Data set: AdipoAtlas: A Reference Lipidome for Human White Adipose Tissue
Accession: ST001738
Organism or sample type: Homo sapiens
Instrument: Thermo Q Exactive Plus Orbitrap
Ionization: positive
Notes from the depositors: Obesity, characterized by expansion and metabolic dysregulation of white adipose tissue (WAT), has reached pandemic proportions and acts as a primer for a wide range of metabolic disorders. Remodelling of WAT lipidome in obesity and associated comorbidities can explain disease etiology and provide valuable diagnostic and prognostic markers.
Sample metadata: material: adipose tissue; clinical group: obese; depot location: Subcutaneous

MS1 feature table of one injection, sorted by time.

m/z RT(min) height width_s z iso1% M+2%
158.027 0.05 2.8e7 4 - - -
123.117 0.06 4.4e6 4 - - -
212.074 0.09 4.7e7 28 1 0 3
158.027 0.09 3.8e7 3 1 6 -
216.085 0.09 1.5e7 13 - - -
141.000 0.09 1.3e7 4 1 7 5
143.143 0.09 6.5e6 7 1 10 -
159.138 0.09 5.5e6 5 - - -
213.077 0.09 4.9e6 28 1 6 6
141.127 0.09 2.6e6 5 - - -
215.089 0.09 2.3e6 9 - - -
100.076 0.09 2.2e6 4 - - -
125.133 0.09 2.2e6 8 - - -
158.027 0.14 2.8e7 3 - - -
141.000 0.18 1.1e7 8 - - -
100.076 0.18 2.1e6 10 - - -
159.030 0.18 2.0e6 5 - - -
141.127 0.18 2.5e6 5 - - -
123.117 0.25 5.2e6 3 - - -
141.127 0.25 2.5e6 4 - - -
215.089 0.28 1.9e6 7 - - -
139.112 0.30 2.2e6 5 - - -
141.000 0.31 1.1e7 5 - - -
123.117 0.31 6.4e6 7 - - -
159.138 0.31 6.0e6 10 - - -
109.102 0.31 3.5e6 6 - - -
159.138 0.34 7.0e6 4 - - -
225.043 0.34 2.8e6 16 1 6 -
141.127 0.34 2.8e6 7 - - -
170.027 0.34 2.0e6 6 - - -
224.063 0.40 4.4e6 25 1 5 8
109.101 0.40 3.8e6 4 1 9 -
139.112 0.40 2.7e6 8 1 12 -
100.076 0.40 2.6e6 5 - - -
158.027 0.41 4.1e7 11 1 7 5
141.000 0.41 1.2e7 6 - - -
143.143 0.41 8.6e6 10 1 11 -
123.117 0.41 7.0e6 3 - - -
297.082 0.41 6.0e6 22 - - -
125.133 0.41 3.1e6 13 1 9 -
127.112 0.41 2.0e6 4 - - -
141.127 0.42 3.1e6 6 - - -
214.094 0.43 2.0e6 23 - - -
123.117 0.47 6.6e6 4 - - -
158.027 0.48 3.7e7 4 - - -
215.089 0.49 2.8e6 19 - - -
210.058 0.49 2.2e6 27 - - -
156.138 0.50 2.9e7 2 - - -
172.133 0.50 2.8e7 2 - - -
114.092 0.50 2.0e7 2 1 7 -
171.149 0.50 1.4e7 2 1 11 -
170.154 0.50 1.2e7 2 - - -
183.149 0.50 1.1e7 3 - - -
142.123 0.50 1.1e7 2 - - -
233.915 0.50 7.9e6 2 - - -
169.134 0.50 7.9e6 3 - - -
130.123 0.50 7.0e6 3 - - -
235.913 0.50 6.4e6 2 - - -
118.086 0.50 4.8e6 4 - - -
127.087 0.50 4.2e6 3 - - -
113.108 0.50 3.9e6 2 - - -
202.180 0.50 3.9e6 2 - - -
142.159 0.50 3.7e6 2 - - -
140.107 0.50 3.3e6 3 - - -
127.112 0.50 2.5e6 5 - - -
199.189 0.50 2.1e6 8 - - -
113.096 0.50 2.0e6 2 - - -
153.127 0.50 1.9e6 5 - - -
102.092 0.50 3.0e7 2 1 6 -
112.076 0.50 1.2e7 3 - - -
116.107 0.50 1.0e7 2 - - -
128.107 0.50 8.4e6 2 - - -
141.102 0.50 7.6e6 3 - - -
200.165 0.50 7.1e6 2 - - -
184.170 0.50 6.5e6 2 - - -
227.175 0.50 6.4e6 3 - - -
143.118 0.50 6.3e6 2 - - -
158.154 0.50 6.3e6 2 - - -
100.076 0.50 6.0e6 6 - - -
158.118 0.50 5.0e6 2 - - -
129.102 0.50 4.4e6 2 - - -
228.196 0.50 4.1e6 2 - - -
168.138 0.50 3.8e6 3 - - -
199.180 0.50 3.6e6 2 - - -
212.176 0.50 3.6e6 3 - - -
196.170 0.50 3.6e6 2 - - -
212.201 0.50 3.5e6 3 - - -
126.092 0.50 3.5e6 2 - - -
212.165 0.50 3.4e6 2 - - -
184.133 0.50 3.0e6 2 - - -
170.118 0.50 3.0e6 2 - - -
230.175 0.50 2.9e6 2 - - -
127.123 0.50 2.8e6 2 - - -
294.218 0.50 2.6e6 3 - - -
194.154 0.50 2.2e6 2 - - -
103.956 0.55 9.5e6 9 - - -
144.982 0.56 3.8e7 3 - - -
121.966 0.59 2.4e6 25 - - -
141.000 0.60 6.3e6 11 - - -
144.982 0.63 3.8e7 3 - - -
103.132 0.64 1.3e7 4 - - -
118.065 0.65 2.1e6 11 - - -
164.013 0.65 1.9e6 3 - - -
158.027 0.67 1.8e7 3 - - -
164.013 0.69 1.9e6 3 1 8 -
118.065 0.70 2.3e6 6 - - -
144.982 0.71 3.8e7 6 - - -
146.980 0.71 1.8e7 6 - - -
103.132 0.71 1.4e7 3 - - -
118.087 0.71 3.0e6 13 - - -
214.084 0.72 2.0e6 8 - - -
158.027 0.76 2.0e7 10 - - -
103.956 0.76 8.8e6 4 - - -
146.980 0.77 1.7e7 3 - - -
103.132 0.78 1.4e7 4 - - -
145.986 0.78 1.9e6 8 - - -
146.980 0.80 1.7e7 20 - - -
103.956 0.80 9.0e6 4 - - -
103.956 0.88 9.1e6 8 1 3 -
141.000 0.89 6.3e6 8 - - -
214.084 0.89 1.9e6 16 - - -
158.027 0.92 2.0e7 7 1 6 -
141.000 0.92 6.7e6 4 - - -
105.954 0.92 4.1e6 3 - - -
121.966 0.92 2.3e6 11 - - -
118.087 0.93 3.0e6 5 - - -
144.982 0.94 3.7e7 13 - - -
118.065 0.95 2.3e6 39 - - -
130.159 0.99 3.1e6 3 1 11 -
406.329 0.99 2.3e6 22 1 22 4
158.027 1.01 1.9e7 4 1 3 -
344.228 1.01 3.2e6 5 1 17 -
300.202 1.01 2.9e6 5 1 14 -
151.097 1.01 6.6e6 6 - - -
195.123 1.01 6.4e6 5 1 8 -
239.149 1.01 4.0e6 5 1 10 -
173.079 1.01 3.3e6 4 1 9 -
235.181 1.02 6.3e6 9 1 16 -
103.956 1.02 6.3e6 4 - - -
173.079 1.02 3.4e6 4 1 8 -
130.159 1.03 2.3e6 6 - - -
144.982 1.08 2.9e7 3 - - -
103.956 1.08 7.0e6 2 - - -
141.000 1.08 6.2e6 4 - - -
118.087 1.09 3.1e6 13 - - -
103.956 1.11 6.8e6 7 - - -
158.027 1.13 2.0e7 7 1 6 5
141.001 1.13 6.5e6 5 - - -
114.092 1.13 4.9e6 8 1 10 -
151.097 1.14 6.5e6 5 1 9 -
453.168 1.14 2.0e6 8 1 29 -
205.080 1.14 1.9e6 8 1 14 -
437.194 1.14 4.6e6 7 1 24 -
207.159 1.15 5.4e7 9 1 0 1
224.186 1.15 1.2e7 9 1 11 4
208.163 1.15 5.7e6 8 1 5 -
133.086 1.15 2.1e6 9 1 9 51
228.196 1.16 3.3e6 11 - - -
171.138 1.16 2.1e6 8 - - -
277.201 1.16 2.1e6 10 1 20 -
432.238 1.17 2.3e7 10 - - -
416.215 1.18 8.8e6 10 - - -
119.086 1.19 3.6e6 11 1 11 -
415.212 1.20 3.4e7 10 - - -
103.132 1.20 1.3e7 5 - - -
141.001 1.20 6.6e6 3 - - -
433.242 1.20 5.9e6 10 - - -
214.084 1.20 1.9e6 22 - - -
158.027 1.23 2.0e7 12 - - -
141.000 1.23 6.1e6 8 - - -
460.270 1.23 2.3e6 10 - - -
118.087 1.26 2.6e6 4 - - -
338.342 1.27 5.3e6 13 1 27 -
103.132 1.28 1.3e7 2 - - -
384.347 1.28 3.4e6 15 - - -
118.087 1.28 2.8e6 5 - - -
144.982 1.29 1.6e7 3 - - -
103.956 1.33 4.4e6 3 - - -
118.087 1.35 2.6e6 3 - - -
144.982 1.40 1.8e7 4 - - -
118.087 1.40 2.9e6 4 - - -
100.076 1.41 4.0e6 10 - - -
103.956 1.43 5.2e6 7 - - -
118.087 1.47 3.0e6 10 - - -
158.027 1.49 2.0e7 8 1 7 -
141.001 1.51 6.4e6 9 - - -
144.982 1.53 2.3e7 4 - - -
103.956 1.53 5.6e6 6 - - -
105.954 1.53 2.5e6 6 - - -
211.110 1.58 4.4e6 10 1 9 -
267.172 1.59 1.7e7 10 1 13 1
144.982 1.59 2.4e7 4 - - -
149.023 1.59 5.9e6 5 - - -
141.001 1.60 6.3e6 7 - - -
118.087 1.60 3.0e6 9 - - -
105.954 1.60 2.8e6 3 - - -
103.956 1.61 6.0e6 4 - - -
279.159 1.65 6.4e6 9 1 18 -
301.141 1.65 2.7e6 9 1 18 -
149.023 1.66 7.0e6 6 1 9 -
